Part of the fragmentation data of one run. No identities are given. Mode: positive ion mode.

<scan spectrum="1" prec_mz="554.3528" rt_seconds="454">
<mz>554.3530 525.8509 525.3553 494.9861 332.1766 551.3367 506.3153 282.1945 526.3527 331.1701</mz>
<intensity>100 12 10 5 5 4 4 4 4 4</intensity>
</scan>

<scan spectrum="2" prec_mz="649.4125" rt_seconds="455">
<mz>649.4127 613.4010 613.9004 614.4005 584.3872 614.8971 131.0714 614.9318 613.9778 572.7405</mz>
<intensity>100 50 35 24 13 11 11 9 7 7</intensity>
</scan>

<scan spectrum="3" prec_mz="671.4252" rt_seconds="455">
<mz>671.4245 635.4146 635.9175 668.4008 636.4234 99.0797 669.4094 117.0920 606.8823 642.9271</mz>
<intensity>100 26 10 9 7 6 5 5 4 4</intensity>
</scan>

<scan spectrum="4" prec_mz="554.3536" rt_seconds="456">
<mz>554.3538 525.8531 496.3446 525.3505 389.2106 309.2338 526.3427 165.0825 354.6720 497.0225</mz>
<intensity>100 13 7 7 6 5 5 5 5 5</intensity>
</scan>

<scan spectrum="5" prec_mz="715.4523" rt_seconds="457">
<mz>715.4547 306.2768 686.4407 175.1338 712.4346 423.1693 115.0769 309.2353 621.5822 181.0577</mz>
<intensity>100 9 7 7 6 5 4 4 4 4</intensity>
</scan>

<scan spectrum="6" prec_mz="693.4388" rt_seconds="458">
<mz>693.4404 664.4438 664.9368 175.1346 657.9419 691.3800 319.1389 233.1772 657.8920 117.0982</mz>
<intensity>100 5 4 4 3 3 3 3 3 2</intensity>
</scan>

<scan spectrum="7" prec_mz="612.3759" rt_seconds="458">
<mz>301.1412 612.3752 576.3638 576.8640 335.2517 302.1416 577.3679 323.1767 123.1202 117.0927</mz>
<intensity>100 57 45 18 17 14 9 8 8 7</intensity>
</scan>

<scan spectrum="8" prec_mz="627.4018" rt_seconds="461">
<mz>627.4002 598.3981 117.0908 361.1829 591.3849 331.2220 598.9017 323.1909 419.2284 535.3074</mz>
<intensity>100 5 3 3 3 2 2 2 2 2</intensity>
</scan>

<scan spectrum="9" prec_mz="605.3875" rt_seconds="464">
<mz>605.3873 547.3539 576.8834 548.0250 317.1566 375.2005 547.6844 576.3856 317.1800 491.2771</mz>
<intensity>100 5 4 3 3 2 2 2 2 2</intensity>
</scan>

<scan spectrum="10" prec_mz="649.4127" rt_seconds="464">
<mz>649.4128 620.4100 335.2518 620.9117 131.0702 591.3683 521.2872 327.1797 101.0604 108.0830</mz>
<intensity>100 11 11 9 7 7 7 6 6 6</intensity>
</scan>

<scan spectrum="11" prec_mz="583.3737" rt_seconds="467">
<mz>583.3728 554.3638 554.8776 117.0901 389.2118 146.0588 331.1670 99.0796 301.1414 581.2466</mz>
<intensity>100 11 6 6 4 4 4 3 3 3</intensity>
</scan>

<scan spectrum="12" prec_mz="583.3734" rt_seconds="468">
<mz>583.3730 554.3729 554.8687 301.1413 525.3364 555.3750 528.0139 504.3177 389.2325 106.0629</mz>
<intensity>100 8 7 6 5 4 4 4 3 3</intensity>
</scan>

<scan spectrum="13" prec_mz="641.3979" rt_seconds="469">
<mz>641.3989 605.3851 605.8883 606.3873 606.8817 531.3223 317.1829 639.4100 339.2136 638.3890</mz>
<intensity>100 53 45 17 13 13 12 12 10 10</intensity>
</scan>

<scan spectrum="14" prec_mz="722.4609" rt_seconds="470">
<mz>722.4589 693.4489 693.9550 177.1167 313.1998 435.1635 510.7085 108.0870 460.2564 362.0178</mz>
<intensity>100 6 5 3 3 3 2 2 2 2</intensity>
</scan>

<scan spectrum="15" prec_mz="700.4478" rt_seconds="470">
<mz>700.4458 117.0915 664.4383 103.0384 664.9239 157.1223 175.1307 671.9454 118.0969 240.2315</mz>
<intensity>100 3 3 3 3 2 2 2 2 2</intensity>
</scan>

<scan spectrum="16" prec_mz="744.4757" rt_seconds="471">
<mz>744.4706 221.1349 715.4677 117.0912 233.1773 708.4461 712.4479 215.1278 201.7914 429.2659</mz>
<intensity>100 5 4 4 4 4 4 3 3 3</intensity>
</scan>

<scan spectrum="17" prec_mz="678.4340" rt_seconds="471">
<mz>678.4357 117.0917 649.4367 157.0998 103.0387 649.9451 177.0569 405.2111 487.2863 108.0869</mz>
<intensity>100 4 4 3 3 3 3 2 2 2</intensity>
</scan>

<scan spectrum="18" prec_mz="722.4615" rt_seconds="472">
<mz>722.4605 693.9642 157.0997 686.4257 319.1409 694.4620 327.2299 133.0836 701.9369 320.1353</mz>
<intensity>100 5 4 4 3 3 3 3 3 3</intensity>
</scan>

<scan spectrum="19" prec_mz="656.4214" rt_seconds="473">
<mz>656.4218 596.0543 627.9219 233.1757 87.0484 628.4278 118.0947 175.1321 627.4172 378.3318</mz>
<intensity>100 4 3 3 2 2 2 2 2 2</intensity>
</scan>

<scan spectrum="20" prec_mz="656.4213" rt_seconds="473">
<mz>656.4210 627.4210 627.9207 596.0554 303.1454 103.0397 108.0868 596.3883 419.2226 651.3925</mz>
<intensity>100 4 3 2 2 2 2 1 1 1</intensity>
</scan>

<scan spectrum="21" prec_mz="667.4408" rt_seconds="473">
<mz>463.2520 405.2078 664.9126 347.1655 115.0773 664.3990 103.0380 637.3762 665.4094 606.7333</mz>
<intensity>100 92 83 80 75 55 51 50 49 47</intensity>
</scan>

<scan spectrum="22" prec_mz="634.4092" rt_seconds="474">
<mz>634.4081 605.9039 605.4066 117.0902 103.0386 598.8897 598.3972 99.0808 157.1222 433.2364</mz>
<intensity>100 8 4 4 3 3 3 3 2 2</intensity>
</scan>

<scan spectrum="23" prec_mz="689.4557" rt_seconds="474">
<mz>507.2709 686.4180 137.0993 117.0908 686.9191 333.1472 681.3976 469.3627 449.2454 391.2010</mz>
<intensity>100 82 74 70 69 66 66 59 55 53</intensity>
</scan>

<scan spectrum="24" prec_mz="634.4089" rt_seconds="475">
<mz>634.4078 605.4052 605.9129 117.0911 317.1536 108.0855 598.4030 87.0439 103.0402 606.4087</mz>
<intensity>100 5 3 3 2 2 2 2 2 2</intensity>
</scan>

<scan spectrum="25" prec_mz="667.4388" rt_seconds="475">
<mz>463.2507 289.1255 521.2902 637.3770 405.2073 117.0902 665.8951 665.4110 157.1220 103.0382</mz>
<intensity>100 89 83 77 73 64 61 52 50 50</intensity>
</scan>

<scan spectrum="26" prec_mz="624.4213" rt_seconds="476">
<mz>622.0295 540.0042 558.0168 477.9909 413.9737 475.9909 351.9574 433.2408 375.1957 291.9373</mz>
<intensity>100 20 9 7 6 6 6 5 5 5</intensity>
</scan>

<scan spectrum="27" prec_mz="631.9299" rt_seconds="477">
<mz>605.4047 606.4136 605.9125 375.1953 433.2380 629.4245 317.1560 576.7070 99.0835 301.1420</mz>
<intensity>100 78 57 55 47 42 40 38 35 33</intensity>
</scan>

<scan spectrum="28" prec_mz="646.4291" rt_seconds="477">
<mz>103.0409 477.2631 117.0890 361.1886 205.1023 593.3450 419.2267 175.1324 331.2132 535.3020</mz>
<intensity>100 87 57 53 51 46 45 42 41 41</intensity>
</scan>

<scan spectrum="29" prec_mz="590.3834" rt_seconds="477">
<mz>590.3804 554.8696 554.3696 532.6822 533.0083 555.3797 555.8793 562.0242 556.3641 356.8992</mz>
<intensity>100 61 38 32 24 23 23 18 18 18</intensity>
</scan>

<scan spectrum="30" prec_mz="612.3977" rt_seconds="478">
<mz>612.3936 583.9007 552.6975 584.3892 278.8947 583.3817 217.1211 552.0416 574.6833 141.0236</mz>
<intensity>100 11 11 11 7 7 7 6 6 6</intensity>
</scan>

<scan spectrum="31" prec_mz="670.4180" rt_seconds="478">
<mz>670.4183 634.4059 634.9139 635.3984 668.4095 667.4094 605.4037 347.1828 157.1323 343.2220</mz>
<intensity>100 23 20 14 9 7 6 5 5 5</intensity>
</scan>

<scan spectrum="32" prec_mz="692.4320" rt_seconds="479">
<mz>692.4305 656.4163 657.4332 656.9213 131.0726 690.4396 689.9200 627.9207 657.9170 321.2097</mz>
<intensity>100 41 22 21 16 14 13 12 12 11</intensity>
</scan>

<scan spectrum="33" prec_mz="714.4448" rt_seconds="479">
<mz>714.4461 678.4327 131.0730 306.2675 711.4406 355.1870 678.9318 437.2632 655.0913 419.4662</mz>
<intensity>100 39 28 27 27 21 19 19 18 17</intensity>
</scan>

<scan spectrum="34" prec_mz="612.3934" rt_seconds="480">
<mz>612.3943 583.3943 583.8975 301.1387 331.1715 585.4029 390.2584 98.0750 343.2156 183.0640</mz>
<intensity>100 12 11 6 5 4 3 3 3 3</intensity>
</scan>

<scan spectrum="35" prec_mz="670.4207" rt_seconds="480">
<mz>670.4164 634.4070 634.9064 667.4034 667.9201 403.1582 635.9001 175.1333 636.4186 131.0713</mz>
<intensity>100 39 30 15 9 6 6 6 6 6</intensity>
</scan>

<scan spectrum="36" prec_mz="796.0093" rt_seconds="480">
<mz>796.0073 767.5197 767.0077 794.4548 227.1228 117.0945 108.0880 155.1004 130.0940 349.2158</mz>
<intensity>100 11 9 9 8 7 7 7 7 7</intensity>
</scan>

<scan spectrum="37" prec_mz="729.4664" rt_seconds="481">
<mz>729.4664 117.0902 177.1125 727.4725 693.4536 727.4355 726.4433 233.1783 137.1063 279.1398</mz>
<intensity>100 6 5 5 5 5 4 4 4 4</intensity>
</scan>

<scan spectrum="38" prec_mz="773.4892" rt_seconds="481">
<mz>773.4880 117.0911 744.9774 744.4761 157.1187 770.4530 166.1302 102.0753 116.0869 447.7619</mz>
<intensity>100 8 7 5 4 3 3 3 3 3</intensity>
</scan>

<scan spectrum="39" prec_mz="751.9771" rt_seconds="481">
<mz>751.9766 233.1689 117.0893 693.4727 437.1990 722.4744 697.4326 215.1467 723.4822 667.3748</mz>
<intensity>100 5 3 3 3 3 3 2 2 2</intensity>
</scan>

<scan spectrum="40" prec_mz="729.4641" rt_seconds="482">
<mz>729.4619 449.2270 448.2405 506.3474 693.9592 108.0844 175.1319 700.4507 688.8943 204.1464</mz>
<intensity>100 3 3 3 3 3 3 3 3 3</intensity>
</scan>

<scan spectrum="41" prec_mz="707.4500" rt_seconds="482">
<mz>707.4479 678.9522 103.0371 678.4438 218.1078 158.9630 679.4393 103.0748 617.0312 115.0760</mz>
<intensity>100 6 5 4 4 3 3 3 3 3</intensity>
</scan>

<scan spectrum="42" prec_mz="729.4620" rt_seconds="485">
<mz>729.4605 700.4547 117.0888 233.1700 333.1433 103.0388 700.9627 87.0448 175.1293 215.1432</mz>
<intensity>100 4 3 2 2 2 2 2 2 1</intensity>
</scan>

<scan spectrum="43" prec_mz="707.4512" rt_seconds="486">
<mz>707.4500 678.4498 447.2836 679.4537 108.0850 157.1020 175.1345 347.1631 117.0887 637.3752</mz>
<intensity>100 5 3 2 2 1 1 1 1 1</intensity>
</scan>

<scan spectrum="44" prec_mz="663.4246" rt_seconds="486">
<mz>663.4247 634.4238 375.1971 317.1559 108.0886 117.0910 175.1310 326.2119 101.0976 233.1754</mz>
<intensity>100 5 3 3 3 2 2 2 2 2</intensity>
</scan>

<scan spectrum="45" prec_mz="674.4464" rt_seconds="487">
<mz>593.3439 477.2618 535.3057 419.2217 361.1793 651.3886 117.0902 175.1331 594.3522 652.3869</mz>
<intensity>100 62 58 54 51 44 35 32 26 26</intensity>
</scan>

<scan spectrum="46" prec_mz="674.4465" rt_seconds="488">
<mz>419.2232 361.1833 117.0916 651.3894 103.0364 593.3506 99.0790 477.2632 478.2668 535.3072</mz>
<intensity>100 82 81 80 78 75 71 71 68 68</intensity>
</scan>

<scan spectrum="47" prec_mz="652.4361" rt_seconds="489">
<mz>491.2808 607.3705 433.2414 115.0757 375.1980 99.0830 161.0805 605.3485 389.2577 612.8849</mz>
<intensity>100 85 71 67 62 54 50 48 47 45</intensity>
</scan>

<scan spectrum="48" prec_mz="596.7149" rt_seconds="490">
<mz>596.7099 537.6874 337.2070 537.3481 389.2474 561.3932 594.7050 593.5309 338.2081 217.1943</mz>
<intensity>100 65 45 24 23 22 22 21 20 20</intensity>
</scan>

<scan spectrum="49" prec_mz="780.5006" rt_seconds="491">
<mz>780.5016 117.0911 449.2975 744.4924 751.5049 89.0590 250.1391 165.0952 373.2286 341.2448</mz>
<intensity>100 13 11 10 8 7 6 6 6 6</intensity>
</scan>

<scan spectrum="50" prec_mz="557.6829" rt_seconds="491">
<mz>87.0432 389.2498 491.3040 557.6864 151.0788 555.2651 447.2922 117.0933 554.2656 337.2610</mz>
<intensity>100 96 93 78 74 66 63 61 58 57</intensity>
</scan>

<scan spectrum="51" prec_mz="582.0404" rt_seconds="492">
<mz>582.0389 495.2424 557.6921 579.3489 164.9301 117.0947 196.0911 162.8703 542.9463 233.0784</mz>
<intensity>100 23 23 23 22 21 21 20 20 20</intensity>
</scan>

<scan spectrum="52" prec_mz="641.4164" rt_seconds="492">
<mz>641.4155 612.4164 612.9153 389.2105 447.2562 603.4066 175.1378 581.7150 574.8819 447.2913</mz>
<intensity>100 14 6 3 2 2 2 2 2 2</intensity>
</scan>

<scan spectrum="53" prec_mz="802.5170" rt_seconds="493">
<mz>802.5140 773.5029 233.1738 799.5090 103.0384 799.4726 279.1604 799.9715 769.4824 491.3226</mz>
<intensity>100 6 5 5 4 4 3 3 3 3</intensity>
</scan>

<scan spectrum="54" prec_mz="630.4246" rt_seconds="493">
<mz>389.2133 505.2983 563.3304 621.3783 117.0535 325.2125 447.2662 115.0756 622.3829 429.2835</mz>
<intensity>100 79 78 74 68 67 65 62 62 55</intensity>
</scan>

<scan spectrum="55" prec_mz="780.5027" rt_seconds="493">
<mz>780.5016 117.0895 752.0035 103.0408 87.0434 186.1224 177.1084 371.2386 609.3401 175.1319</mz>
<intensity>100 4 3 3 3 3 3 3 2 2</intensity>
</scan>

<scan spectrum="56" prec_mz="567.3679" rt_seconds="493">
<mz>567.3624 226.9506 158.9657 552.3300 240.9191 565.3517 447.2876 240.0405 139.0780 233.1727</mz>
<intensity>100 45 32 25 24 24 20 19 19 18</intensity>
</scan>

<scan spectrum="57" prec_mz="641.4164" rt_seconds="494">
<mz>641.4161 612.9157 612.4117 613.4051 613.9276 586.0518 175.1356 117.0883 586.3824 158.9634</mz>
<intensity>100 11 8 5 3 3 3 3 3 2</intensity>
</scan>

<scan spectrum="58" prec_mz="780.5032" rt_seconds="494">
<mz>780.5022 751.5027 752.0089 752.5065 108.0841 319.1312 117.0885 505.3517 175.1301 255.1526</mz>
<intensity>100 4 3 3 3 3 3 2 2 2</intensity>
</scan>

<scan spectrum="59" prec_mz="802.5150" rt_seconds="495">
<mz>802.5159 389.2462 117.0896 773.5090 175.1369 800.4771 799.4703 658.0708 711.4092 769.4636</mz>
<intensity>100 7 7 7 6 6 5 4 4 4</intensity>
</scan>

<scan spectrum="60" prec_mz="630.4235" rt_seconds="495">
<mz>621.3839 117.0542 447.2520 117.0898 365.1567 389.2107 563.3376 505.2932 313.1597 571.7109</mz>
<intensity>100 98 97 86 85 84 83 81 62 59</intensity>
</scan>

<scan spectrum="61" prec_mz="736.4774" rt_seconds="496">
<mz>736.4757 707.4732 115.0774 103.0389 108.0859 117.0906 347.1658 175.1334 87.0439 325.2047</mz>
<intensity>100 3 3 2 2 2 2 2 2 2</intensity>
</scan>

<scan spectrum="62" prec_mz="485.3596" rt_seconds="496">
<mz>485.3607 351.2537 220.9990 222.1353 289.1462 424.2351 135.0632 171.1239 483.2953 277.1875</mz>
<intensity>100 6 5 5 5 5 5 5 5 5</intensity>
</scan>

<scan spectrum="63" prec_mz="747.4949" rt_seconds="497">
<mz>739.4390 744.9495 117.0922 745.4700 744.4702 507.2744 391.1876 99.0785 235.1151 623.3582</mz>
<intensity>100 96 85 79 76 66 60 58 58 57</intensity>
</scan>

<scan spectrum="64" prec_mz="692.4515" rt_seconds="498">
<mz>692.4486 175.1302 663.4490 663.9450 87.0454 108.0856 186.1215 656.4420 157.1227 99.0812</mz>
<intensity>100 3 3 3 3 2 2 2 2 2</intensity>
</scan>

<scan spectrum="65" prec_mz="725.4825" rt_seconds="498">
<mz>695.4163 579.3284 637.3818 117.0896 722.9565 463.2533 521.2934 347.1699 99.0807 722.4473</mz>
<intensity>100 98 89 86 82 79 79 75 68 67</intensity>
</scan>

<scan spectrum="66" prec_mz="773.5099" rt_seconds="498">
<mz>773.5103 736.9743 736.4791 737.4809 103.0404 233.1725 769.9868 313.1913 335.2597 175.1309</mz>
<intensity>100 7 6 5 5 5 5 4 4 4</intensity>
</scan>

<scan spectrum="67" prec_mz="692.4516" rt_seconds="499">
<mz>692.4511 663.4424 108.0847 233.1723 103.0409 663.9530 115.0735 117.0877 635.0871 176.1350</mz>
<intensity>100 5 2 2 2 2 1 1 1 1</intensity>
</scan>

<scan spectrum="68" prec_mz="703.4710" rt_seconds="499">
<mz>477.2724 593.3506 361.1823 103.0390 700.4308 699.9550 226.9499 147.0654 285.1311 651.3930</mz>
<intensity>100 90 87 73 69 68 66 65 55 55</intensity>
</scan>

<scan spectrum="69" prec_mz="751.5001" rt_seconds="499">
<mz>751.4995 714.4681 714.9667 747.9855 133.0860 748.4799 715.4657 749.4544 175.1313 80.0575</mz>
<intensity>100 6 5 5 5 3 3 3 3 3</intensity>
</scan>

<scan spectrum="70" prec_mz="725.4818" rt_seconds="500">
<mz>723.4561 721.9727 723.7934 692.4537 692.9533 161.0817 693.4496 186.1163 695.4293 177.1187</mz>
<intensity>100 57 53 47 46 45 42 42 42 35</intensity>
</scan>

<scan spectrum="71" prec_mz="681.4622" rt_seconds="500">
<mz>433.2420 549.3222 665.4140 491.2840 389.2468 648.4290 547.3134 313.1971 117.0914 607.3716</mz>
<intensity>100 54 51 41 40 39 37 37 35 33</intensity>
</scan>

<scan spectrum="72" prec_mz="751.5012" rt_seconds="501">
<mz>751.4995 749.5040 747.9733 714.9621 117.0954 748.4716 175.1321 714.4633 273.1793 749.9645</mz>
<intensity>100 16 10 9 8 7 7 7 6 6</intensity>
</scan>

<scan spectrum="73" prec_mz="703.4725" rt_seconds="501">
<mz>535.3085 699.9447 477.2690 103.0417 670.9399 701.4537 117.0940 390.2481 663.9304 644.4174</mz>
<intensity>100 98 88 87 84 78 72 69 69 68</intensity>
</scan>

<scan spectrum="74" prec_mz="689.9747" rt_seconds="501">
<mz>663.4493 375.1992 317.1581 630.4091 433.2411 663.9569 669.4053 630.7435 634.7527 635.0847</mz>
<intensity>100 77 71 65 59 57 55 50 50 50</intensity>
</scan>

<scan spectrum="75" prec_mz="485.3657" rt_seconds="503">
<mz>485.3643 483.3866 401.1812 327.2290 341.2119 351.2436 405.1810 482.3798 242.1606 247.1701</mz>
<intensity>100 11 7 5 5 4 4 4 4 4</intensity>
</scan>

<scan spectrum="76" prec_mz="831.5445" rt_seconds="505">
<mz>831.5448 828.5178 117.0951 653.3704 406.9161 403.1991 829.0098 105.0512 122.0696 389.2499</mz>
<intensity>100 4 4 3 3 3 3 3 3 3</intensity>
</scan>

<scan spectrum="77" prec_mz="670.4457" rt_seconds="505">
<mz>670.4446 641.4410 641.9366 389.2159 447.3018 610.7501 642.4453 610.3994 632.4230 117.0907</mz>
<intensity>100 8 4 3 3 3 3 2 2 2</intensity>
</scan>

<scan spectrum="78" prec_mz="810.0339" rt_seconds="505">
<mz>810.0355 117.0924 389.2616 103.0441 215.1655 781.0413 667.3979 331.2093 108.0878 233.1715</mz>
<intensity>100 3 3 2 2 2 2 2 2 2</intensity>
</scan>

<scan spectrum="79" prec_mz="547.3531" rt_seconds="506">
<mz>547.3502 117.0920 505.3457 131.0711 319.1405 331.2065 343.2203 389.2534 101.0975 545.3861</mz>
<intensity>100 47 26 20 20 19 19 18 17 17</intensity>
</scan>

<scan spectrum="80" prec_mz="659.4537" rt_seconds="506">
<mz>389.2447 505.3089 117.0940 117.0543 389.2168 447.2619 621.3944 331.2085 635.7418 657.4695</mz>
<intensity>100 96 96 92 88 85 67 55 52 52</intensity>
</scan>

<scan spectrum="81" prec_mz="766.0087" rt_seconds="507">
<mz>766.0064 736.5078 175.1387 737.0140 447.2973 115.0767 131.0707 289.1266 389.2535 371.2513</mz>
<intensity>100 4 2 2 2 2 2 2 2 2</intensity>
</scan>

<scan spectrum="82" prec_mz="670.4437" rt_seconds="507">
<mz>670.4448 641.4368 641.9371 610.0751 447.2969 610.4198 642.4404 667.3937 389.2546 505.3461</mz>
<intensity>100 13 8 7 7 6 6 4 4 4</intensity>
</scan>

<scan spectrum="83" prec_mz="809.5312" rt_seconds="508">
<mz>809.5328 175.1365 313.2064 776.4948 726.4449 331.2045 807.5255 435.2306 108.0883 425.0059</mz>
<intensity>100 5 5 4 4 4 4 4 4 4</intensity>
</scan>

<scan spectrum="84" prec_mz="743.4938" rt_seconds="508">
<mz>743.4912 103.0394 714.4859 108.0884 175.1337 715.0037 233.1785 157.1225 115.0826 683.7861</mz>
<intensity>100 3 2 2 2 2 2 2 2 2</intensity>
</scan>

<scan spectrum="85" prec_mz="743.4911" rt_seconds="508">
<mz>743.4904 714.4832 117.0909 714.9883 715.4847 175.1316 361.1789 233.1771 740.4424 103.0400</mz>
<intensity>100 3 3 3 2 2 2 2 2 2</intensity>
</scan>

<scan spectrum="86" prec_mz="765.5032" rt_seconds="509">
<mz>765.5031 736.4973 175.1351 736.9950 447.2943 115.0765 157.1043 233.1782 737.4995 186.1207</mz>
<intensity>100 3 2 2 2 2 2 2 2 2</intensity>
</scan>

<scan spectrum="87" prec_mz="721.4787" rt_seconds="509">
<mz>721.4763 692.4796 719.7909 117.0912 664.4391 115.0777 719.4661 718.7799 693.4853 718.1251</mz>
<intensity>100 5 4 4 3 3 3 3 2 2</intensity>
</scan>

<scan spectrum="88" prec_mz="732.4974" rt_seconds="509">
<mz>117.0903 477.2721 729.4881 103.0415 535.3129 729.9811 419.2325 175.1327 651.3955 361.1884</mz>
<intensity>100 81 80 75 70 65 64 63 63 62</intensity>
</scan>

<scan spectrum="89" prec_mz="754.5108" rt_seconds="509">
<mz>637.3827 347.1665 721.4761 405.2131 103.0385 750.9777 521.2945 752.4773 99.0822 695.4143</mz>
<intensity>100 86 83 76 71 60 59 56 54 47</intensity>
</scan>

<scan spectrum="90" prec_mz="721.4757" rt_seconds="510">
<mz>721.4755 692.4738 175.1346 115.0757 692.9707 233.1729 719.5098 718.4545 664.4398 693.4772</mz>
<intensity>100 4 2 2 2 1 1 1 1 1</intensity>
</scan>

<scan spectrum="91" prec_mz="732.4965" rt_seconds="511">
<mz>729.4741 361.1847 729.9595 709.4356 147.0658 419.2301 728.8066 651.3982 477.2697 157.1253</mz>
<intensity>100 84 76 67 63 62 61 53 51 50</intensity>
</scan>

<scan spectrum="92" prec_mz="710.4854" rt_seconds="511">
<mz>117.0908 491.2885 549.3237 103.0387 707.4686 433.2410 665.4110 666.4112 375.1963 175.1322</mz>
<intensity>100 100 99 76 72 61 56 51 50 48</intensity>
</scan>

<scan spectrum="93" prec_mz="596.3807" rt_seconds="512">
<mz>596.3813 447.2866 131.0744 117.0925 166.0888 407.2024 477.2858 87.0449 447.2585 97.0330</mz>
<intensity>100 14 13 12 12 12 10 10 10 9</intensity>
</scan>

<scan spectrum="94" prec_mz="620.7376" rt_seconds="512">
<mz>540.0095 620.7344 455.9879 558.0214 475.9975 477.9920 331.9542 375.2027 447.2888 393.9751</mz>
<intensity>100 84 48 42 38 34 29 25 20 20</intensity>
</scan>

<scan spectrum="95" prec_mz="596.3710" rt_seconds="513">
<mz>596.3737 487.3159 375.2099 563.3657 331.2139 389.2446 447.2861 462.2756 563.3196 327.2283</mz>
<intensity>100 13 10 10 9 9 9 9 9 8</intensity>
</scan>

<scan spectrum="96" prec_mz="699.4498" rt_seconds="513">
<mz>699.4461 639.7467 117.0925 447.2560 331.1712 640.4114 639.4091 108.0858 644.4183 640.0760</mz>
<intensity>100 8 4 4 4 4 4 3 3 3</intensity>
</scan>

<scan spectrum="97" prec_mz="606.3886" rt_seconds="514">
<mz>606.3890 389.2418 527.3120 603.6870 387.2282 603.4329 585.8419 342.2113 166.0860 448.2932</mz>
<intensity>100 16 13 11 11 11 10 10 10 9</intensity>
</scan>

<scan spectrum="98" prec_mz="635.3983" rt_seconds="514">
<mz>635.4007 447.2850 633.4088 632.7160 462.2750 240.9169 158.9650 633.4645 327.2204 563.3617</mz>
<intensity>100 36 36 23 20 19 19 18 18 18</intensity>
</scan>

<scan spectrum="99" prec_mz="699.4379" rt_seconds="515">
<mz>699.4377 670.4326 670.9348 639.7340 644.4041 639.3957 108.0821 117.0859 115.0716 505.2901</mz>
<intensity>100 9 4 4 3 3 2 2 2 2</intensity>
</scan>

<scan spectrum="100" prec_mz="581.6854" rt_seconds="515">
<mz>581.6884 313.1880 389.2448 563.3458 117.0874 447.2811 421.1979 579.3220 556.3212 527.3120</mz>
<intensity>100 14 12 12 11 11 10 10 10 10</intensity>
</scan>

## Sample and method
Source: Mus musculus
MS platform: maXis
Sample: material: feces; treatment: drinking water only (control); treatment stage: Post-treatment; method: C18 reverse phase, positive ESI LC-MS/MS; time: day after treatment: d17
Keywords: Metabolomics
